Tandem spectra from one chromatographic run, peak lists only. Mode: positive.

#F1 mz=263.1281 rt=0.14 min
161.095(25); 175.111(27); 179.034(65); 189.091(36); 189.127(31); 203.069(30); 203.106(100); 203.142(42); 203.179(27); 217.085(28); 217.121(79); 217.158(37); 227.106(23); 231.101(25); 235.129(27); 245.116(100); 245.152(70); 245.225(32)

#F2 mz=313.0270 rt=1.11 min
163.027(3); 207.053(8); 231.053(3); 233.069(58); 251.080(49); 313.026(100)

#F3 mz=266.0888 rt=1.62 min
88.075(6); 126.043(2); 132.101(1); 136.061(18); 147.058(2); 188.056(28); 190.144(1); 192.051(8); 194.049(4); 206.066(1); 220.082(32); 234.061(15); 248.019(2); 248.054(1); 248.093(2); 248.125(2); 266.086(100)

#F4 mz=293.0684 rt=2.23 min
86.096(2); 88.039(1); 116.070(1); 144.065(2); 147.044(4); 149.074(1); 179.000(4); 180.068(13); 205.015(14); 223.026(2); 229.154(4); 249.041(41); 275.053(1); 275.102(5); 275.139(2); 291.052(2); 293.068(100)

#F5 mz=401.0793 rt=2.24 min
277.095(7); 321.122(94); 322.125(12); 401.078(100)

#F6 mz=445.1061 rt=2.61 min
277.095(2); 321.121(3); 365.147(61); 366.151(7); 445.104(100)

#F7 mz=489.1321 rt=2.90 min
277.095(2); 321.121(1); 365.147(2); 409.173(36); 410.177(6); 489.130(100)

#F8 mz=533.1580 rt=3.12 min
233.069(1); 277.095(2); 409.174(2); 453.200(35); 454.203(8); 455.204(1); 533.156(100)

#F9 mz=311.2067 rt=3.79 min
61.939(33); 66.080(36); 71.975(37); 80.917(44); 87.863(41); 92.910(40); 115.074(97); 117.915(35); 209.231(36); 235.250(39); 235.987(47); 279.139(47); 283.065(41); 293.152(100); 293.187(42)

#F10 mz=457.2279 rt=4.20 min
70.020(35); 78.905(33); 101.059(43); 109.050(33); 123.079(36); 126.127(63); 129.102(100); 153.054(39); 169.976(38); 181.066(32); 185.017(40); 186.124(43); 220.095(33); 242.127(37); 284.978(39); 338.079(42); 398.191(59); 399.834(33)

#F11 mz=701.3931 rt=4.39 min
701.390(100); 701.496(3); 701.541(3)

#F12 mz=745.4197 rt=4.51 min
745.416(100); 745.529(3); 745.583(3)

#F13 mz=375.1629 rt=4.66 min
375.126(16); 375.162(100)

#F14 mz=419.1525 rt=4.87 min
419.138(63); 419.193(100)

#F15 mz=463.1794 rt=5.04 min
463.172(44); 463.224(100)

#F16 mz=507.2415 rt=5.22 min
507.224(100)

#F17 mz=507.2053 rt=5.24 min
507.200(100); 507.270(17)

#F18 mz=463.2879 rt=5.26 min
463.203(17); 463.282(100)

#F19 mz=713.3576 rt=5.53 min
713.353(100)

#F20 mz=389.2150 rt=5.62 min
389.175(18); 389.211(100); 389.253(84)

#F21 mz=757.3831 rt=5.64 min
757.377(100); 757.542(3)

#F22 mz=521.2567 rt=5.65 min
521.183(10); 521.253(100)

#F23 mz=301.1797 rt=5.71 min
97.064(8); 121.064(58); 135.080(16); 147.080(19); 149.095(25); 157.100(7); 161.095(6); 163.111(8); 173.095(23); 187.111(13); 201.127(7); 217.096(7); 239.143(8); 241.157(6); 256.226(20); 265.158(29); 283.168(100); 301.184(70)

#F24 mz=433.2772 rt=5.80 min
433.238(26); 433.281(100)

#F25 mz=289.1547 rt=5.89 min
97.064(18); 108.044(10); 122.059(31); 138.091(54); 140.106(25); 150.054(100); 152.070(13); 164.070(46); 174.091(7); 215.183(17); 229.198(13); 230.117(22); 244.132(24); 257.072(19); 261.160(8); 266.015(8); 272.127(45); 279.022(6)

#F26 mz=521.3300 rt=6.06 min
520.317(19); 521.329(100)

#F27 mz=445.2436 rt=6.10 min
58.090(7); 90.127(8); 149.988(8); 163.075(21); 164.827(7); 207.091(100); 211.144(25); 244.741(8); 291.109(15); 356.146(9); 371.253(16); 373.218(40); 385.168(12); 387.233(25); 399.226(7); 400.141(11); 431.996(17); 442.173(9)

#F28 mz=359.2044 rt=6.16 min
99.044(1); 359.202(100)

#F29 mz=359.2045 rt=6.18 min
99.044(1); 359.203(100)

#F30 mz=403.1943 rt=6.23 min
403.190(100); 403.240(29)

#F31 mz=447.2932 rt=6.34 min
447.208(34); 447.296(100)

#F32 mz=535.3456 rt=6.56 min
535.347(100)

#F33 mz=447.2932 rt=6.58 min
446.281(23); 447.291(100)

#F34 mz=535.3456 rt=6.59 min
535.345(100)

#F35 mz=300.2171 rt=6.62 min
99.044(100); 241.143(22); 300.218(60)

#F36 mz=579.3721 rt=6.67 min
578.357(42); 579.370(100)

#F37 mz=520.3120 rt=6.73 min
177.090(2); 447.253(1); 520.318(100)

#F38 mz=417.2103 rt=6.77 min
345.188(2); 417.205(100)

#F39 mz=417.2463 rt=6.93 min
345.223(100)

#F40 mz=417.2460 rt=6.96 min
417.209(44); 417.251(100)

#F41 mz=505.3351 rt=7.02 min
505.263(14); 505.334(100)

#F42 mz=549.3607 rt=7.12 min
549.293(18); 549.362(100)

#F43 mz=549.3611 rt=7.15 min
549.292(17); 549.361(100); 549.465(3)

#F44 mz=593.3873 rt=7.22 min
593.387(100)

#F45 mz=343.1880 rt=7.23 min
342.046(18); 342.108(3); 343.048(22); 343.103(17); 343.172(18); 343.209(100); 343.245(13)

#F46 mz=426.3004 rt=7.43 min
90.051(8); 90.057(13); 172.092(10); 199.144(5); 209.132(7); 213.163(8); 223.144(3); 225.160(3); 227.142(6); 227.178(9); 239.178(4); 241.194(6); 295.241(9); 309.256(6); 319.241(35); 337.251(100); 426.302(94)

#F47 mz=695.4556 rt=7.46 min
695.453(100)

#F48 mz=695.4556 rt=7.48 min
695.453(100)

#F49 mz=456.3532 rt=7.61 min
59.049(69); 73.065(39); 99.044(100); 109.101(35); 115.075(95); 117.091(71); 131.070(36); 132.102(78); 138.927(33); 147.119(34); 202.129(36); 237.093(53); 291.732(34); 294.772(37); 354.287(35); 360.092(39); 403.725(39); 424.207(65)

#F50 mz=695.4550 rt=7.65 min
695.453(100); 695.602(3)

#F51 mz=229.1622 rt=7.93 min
105.037(1); 229.159(100)

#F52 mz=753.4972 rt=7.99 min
753.493(100)

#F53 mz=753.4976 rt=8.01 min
753.493(100)

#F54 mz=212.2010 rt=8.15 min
170.153(1); 212.200(100)

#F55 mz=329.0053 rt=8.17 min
328.029(1); 328.110(2); 328.188(6); 328.225(11); 328.261(4); 329.038(18); 329.096(6); 329.228(100)

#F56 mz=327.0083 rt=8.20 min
303.024(100)

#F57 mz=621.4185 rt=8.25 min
621.417(100)

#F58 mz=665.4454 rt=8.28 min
665.445(100)

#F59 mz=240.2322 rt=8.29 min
183.174(1); 240.232(100)

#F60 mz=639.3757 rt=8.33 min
166.086(9); 208.096(26); 291.169(100); 301.152(7); 305.184(5); 307.200(4); 319.163(4); 333.180(21); 351.194(6)

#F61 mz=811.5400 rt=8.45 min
811.535(100); 811.666(3)

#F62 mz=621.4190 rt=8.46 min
620.404(33); 621.416(100)

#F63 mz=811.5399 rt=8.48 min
811.536(100); 811.666(3); 811.723(3)

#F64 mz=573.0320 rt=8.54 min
54.080(33); 62.914(30); 70.064(60); 74.035(33); 76.954(34); 78.063(32); 121.107(31); 123.080(37); 127.121(32); 134.070(66); 157.034(37); 214.247(79); 313.691(35); 444.276(38); 488.896(41); 499.367(100); 543.812(37); 562.754(35)

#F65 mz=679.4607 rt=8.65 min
679.459(100)

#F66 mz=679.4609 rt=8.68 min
679.458(100); 679.557(3); 679.602(3)

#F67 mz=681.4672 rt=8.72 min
680.462(100); 681.464(83)

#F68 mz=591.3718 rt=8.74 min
591.371(100)

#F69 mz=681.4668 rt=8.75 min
680.461(100); 681.464(82)

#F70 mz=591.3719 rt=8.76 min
591.371(100)

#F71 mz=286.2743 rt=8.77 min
118.086(5); 286.273(100)

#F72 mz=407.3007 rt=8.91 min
51.061(55); 58.073(51); 65.949(53); 74.995(56); 89.058(100); 149.132(62); 163.146(86); 176.207(59); 220.072(63); 225.183(63); 228.092(61); 289.190(61); 308.139(76); 311.211(60); 314.204(65); 350.380(65); 365.837(69); 389.199(58)

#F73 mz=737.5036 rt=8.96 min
737.501(100)

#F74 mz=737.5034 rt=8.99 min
737.501(100)

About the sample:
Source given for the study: environmental samples
MS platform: LTQ Orbitrap Elite
Preparation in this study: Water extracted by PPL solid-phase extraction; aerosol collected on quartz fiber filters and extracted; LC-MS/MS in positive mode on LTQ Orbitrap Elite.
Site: Tijuana River
Extract: PPL solid-phase extraction
Setting: river water (Tijuana River)
Latitude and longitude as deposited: 32.55 N, 117.08 W
Material: seawater or river water
Method: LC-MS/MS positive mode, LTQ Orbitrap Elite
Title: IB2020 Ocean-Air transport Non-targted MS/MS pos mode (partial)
